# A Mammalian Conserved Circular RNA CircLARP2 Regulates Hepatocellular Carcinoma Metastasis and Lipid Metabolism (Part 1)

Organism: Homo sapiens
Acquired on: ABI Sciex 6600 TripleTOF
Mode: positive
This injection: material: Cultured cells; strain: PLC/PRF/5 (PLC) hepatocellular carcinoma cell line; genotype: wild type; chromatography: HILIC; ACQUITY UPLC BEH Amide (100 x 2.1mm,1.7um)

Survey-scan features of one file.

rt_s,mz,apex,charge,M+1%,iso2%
1026,852.7459,6.0e6,1,47,-
1026,918.8449,5.2e6,1,54,-
1026,980.8043,4.0e6,1,74,-
1026,892.8273,3.1e6,-,-,-
1027,621.4863,2.3e7,1,48,-
1027,878.7616,2.0e7,1,71,-
1027,883.7111,4.3e6,1,44,-
1027,723.5339,2.6e6,1,66,-
1027,817.7248,2.1e6,-,-,-
1027,813.6919,1.2e7,1,58,28
1027,855.6829,4.3e6,1,78,38
1027,829.6665,2.5e6,1,47,-
1027,990.8442,1.7e6,-,-,-
1028,591.5323,8.1e6,-,-,-
1028,956.8061,4.2e6,1,82,-
1028,787.6748,2.2e6,1,54,-
1028,679.5642,2.2e6,1,46,-
1028,844.7436,2.0e6,-,-,-
1028,611.5389,1.7e6,-,-,-
1029,904.7740,9.2e6,-,-,-
1029,930.7911,5.5e6,1,84,-
1029,1420.0192,4.6e6,-,-,-
1029,881.6997,4.4e6,1,68,-
1029,843.7418,2.3e6,-,-,-
1029,909.7275,2.2e6,1,89,-
1029,1424.3855,1.7e6,1,82,-
1029,865.7237,2.4e7,1,62,22
1029,958.8188,3.3e6,1,66,-
1029,1001.8344,2.5e6,-,-,-
1029,664.6012,2.4e6,1,52,-
1030,587.5022,9.7e6,1,49,-
1030,647.5021,8.9e6,1,55,-
1030,878.7242,7.5e6,-,-,-
1030,669.5569,4.9e6,1,49,-
1030,592.5366,3.1e6,-,-,-
1030,1002.8441,2.8e6,-,-,-
1030,965.8338,2.4e6,-,-,-
1030,1443.0084,2.0e6,-,-,-
1030,1438.0547,2.0e6,-,-,-
1031,914.8145,2.5e7,1,64,-
1031,891.7393,1.2e7,1,58,24
1031,955.7709,1.1e7,1,67,-
1031,933.7935,4.2e6,-,-,-
1031,971.7441,2.5e6,-,-,-
1031,907.7139,2.1e6,-,-,-
1031,978.8446,2.5e7,1,64,26
1031,945.7294,5.4e6,-,-,-
1031,617.5489,3.2e6,-,-,-
1031,1464.0717,2.0e6,1,100,-
1031,1008.8927,1.9e6,-,-,-
1031,911.7428,1.8e6,-,-,-
1032,625.5178,1.9e7,1,46,-
1032,880.7765,1.9e7,1,59,29
1032,651.5332,1.1e7,1,48,27
1032,907.7779,9.2e6,1,45,-
1032,940.8302,6.1e6,1,73,-
1032,695.5724,5.5e6,-,-,-
1032,919.7136,5.0e6,1,64,-
1032,383.3300,3.3e6,-,-,-
1032,673.5177,3.2e6,1,56,-
1032,615.5338,2.9e6,1,47,-
1032,859.7139,2.4e6,-,-,-
1032,1091.9425,2.3e6,-,-,-
1032,746.6028,1.8e6,-,-,-
1033,535.5073,1.1e7,1,45,-
1033,908.8039,7.4e6,1,72,-
1033,962.8138,6.9e6,1,75,-
1033,885.7282,6.3e6,1,73,-
1033,982.8202,5.5e6,1,67,-
1033,609.5231,5.0e6,1,50,-
1033,509.4917,3.7e6,-,-,-
1033,561.5231,3.6e6,-,-,-
1033,981.7945,3.2e6,-,-,-
1033,917.7547,2.5e6,-,-,-
1033,864.7516,2.4e6,-,-,-
1033,966.8426,2.1e6,1,57,-
1033,968.8611,2.1e6,1,58,-
1033,695.5011,1.7e6,-,-,-
1033,282.2785,1.7e6,-,-,-
1034,913.8019,1.3e7,-,-,-
1034,1065.9284,1.2e7,1,66,-
1034,936.7985,1.0e7,1,77,-
1034,906.7896,7.9e6,-,-,-
1034,1039.9128,5.5e6,1,63,-
1034,1004.8609,4.5e6,-,-,-
1034,690.6168,4.1e6,1,55,-
1034,980.8039,2.9e6,-,-,-
1034,897.7224,2.6e6,-,-,-
1034,1003.8487,2.5e6,-,-,-
1034,869.6970,1.2e7,1,69,36
1034,1684.4600,7.6e6,1,131,60
1034,843.6834,6.3e6,-,-,-
1034,801.6930,4.5e6,-,-,-
1034,624.5056,3.2e6,-,-,-
1035,932.8605,1.9e7,1,73,27
1035,906.8428,1.1e7,1,49,-
1035,597.4868,5.9e6,1,33,-
1035,1658.4435,5.5e6,1,127,-
1036,977.8334,2.4e7,-,-,-
1036,1679.5062,2.0e7,1,85,52
1036,1653.4893,1.7e7,1,86,64
1036,919.8477,1.0e7,-,-,-
1036,1712.4827,4.3e6,-,-,-
1036,1708.5321,3.2e6,-,-,-
1037,831.7416,1.4e7,1,69,32
1037,1705.5210,8.8e6,1,147,-
1037,1627.4704,5.8e6,1,137,-
1038,879.8084,1.5e7,-,-,-
1038,805.7244,4.9e6,-,-,-
1038,495.4395,4.7e6,-,-,-
1038,859.7611,4.1e6,-,-,-
1038,960.8847,3.7e6,-,-,-
1038,1632.4320,2.5e6,-,-,-
1039,944.8624,1.0e7,1,66,-
1039,521.4555,1.0e7,1,47,-
1039,1707.5260,5.7e6,-,-,-
1039,1710.4758,5.5e6,1,112,-
1039,1731.5367,4.1e6,1,154,-
1040,857.7574,1.7e7,1,75,-
1040,958.8754,1.5e7,1,70,-
1040,547.4710,1.3e7,-,-,-
1040,629.5489,1.1e7,-,-,-
1040,1434.0361,3.7e6,-,-,-
1040,1460.0490,3.1e6,-,-,-
1040,340.2919,1.9e6,-,-,-
1041,912.7987,1.8e7,-,-,-
1041,964.8300,7.2e6,1,68,-
1041,1737.4947,4.3e6,-,-,-
1041,804.7411,3.6e6,-,-,-
1041,971.8815,2.9e6,-,-,-
1041,895.7140,1.4e7,1,48,29
1041,573.4865,8.7e6,-,-,-
1041,921.7292,7.7e6,1,67,18
1041,984.8925,4.7e6,-,-,-
1041,786.5985,2.9e6,-,-,-
1041,611.5383,2.9e6,-,-,-
1041,941.8323,2.9e6,-,-,-
1042,938.8151,1.2e7,1,75,-
1042,883.7738,1.1e7,1,61,36
1042,548.4743,4.9e6,-,-,-
1042,894.7902,4.5e6,-,-,-
1043,742.6476,1.7e7,1,60,18
1043,1105.9582,1.7e6,-,-,-
1044,627.5332,2.6e7,1,47,-
1044,955.8467,1.9e7,1,41,13
1044,931.7706,1.6e7,-,-,-
1044,955.7715,6.0e6,1,85,-
1044,984.8353,5.9e6,1,84,-
1044,856.7732,5.5e6,-,-,-
1044,274.2733,3.7e6,-,-,-
1044,948.7473,2.8e6,-,-,-
1044,1407.0088,1.9e6,-,-,-
1045,747.6039,6.7e6,1,52,-
1045,830.7575,4.9e6,1,74,-
1045,815.7061,4.7e6,1,55,-
1045,574.4900,4.4e6,-,-,-
1045,835.7915,3.3e6,-,-,-
1045,990.8456,3.2e6,-,-,-
1045,655.5612,2.5e6,-,-,-
1045,637.5534,2.0e6,-,-,-
1045,561.5231,2.1e7,-,-,-
1045,780.7416,1.2e7,1,48,23
1045,883.7164,8.6e6,1,65,-
1045,946.8774,8.4e6,-,-,-
1045,481.4608,8.1e6,1,35,-
1045,937.7595,6.7e6,1,48,-
1045,716.6318,6.6e6,1,59,-
1045,721.5875,5.2e6,-,-,-
1045,871.7736,5.1e6,-,-,-
1045,785.6973,3.7e6,-,-,-
1045,857.6973,3.4e6,-,-,-
1045,1002.8458,3.2e6,-,-,-
1045,1713.4945,3.0e6,-,-,-
1045,611.5032,2.3e6,-,-,-
1046,617.5488,2.1e7,1,43,-
1046,507.4762,1.4e7,1,43,-
1046,911.7440,1.4e7,1,71,-
1046,509.4920,1.1e7,1,40,-
1046,845.7569,6.9e6,1,69,38
1046,960.8348,5.8e6,-,-,-
1046,909.7281,4.8e6,1,60,-
1046,910.7965,4.4e6,1,53,-
1046,812.7176,3.6e6,-,-,-
1046,754.7264,2.7e6,-,-,-
1046,789.7314,2.3e6,-,-,-
1046,873.7744,2.1e6,-,-,-
1047,885.7267,5.6e6,1,68,-
1047,664.4566,2.2e6,-,-,-
1047,806.7575,1.8e7,1,55,-
1047,763.7147,2.7e6,-,-,-
1047,240.2678,2.1e6,-,-,-
1048,259.2415,1.3e7,-,-,-
1048,201.1633,7.2e6,-,-,-
1048,535.4720,5.4e6,1,40,-
1048,811.7136,4.2e6,-,-,-
1048,299.2725,4.0e6,-,-,-
1048,1246.1400,3.8e6,-,-,-
1048,621.4861,3.7e6,1,54,-
1048,327.3038,3.0e6,-,-,-
1048,235.2415,2.1e6,-,-,-
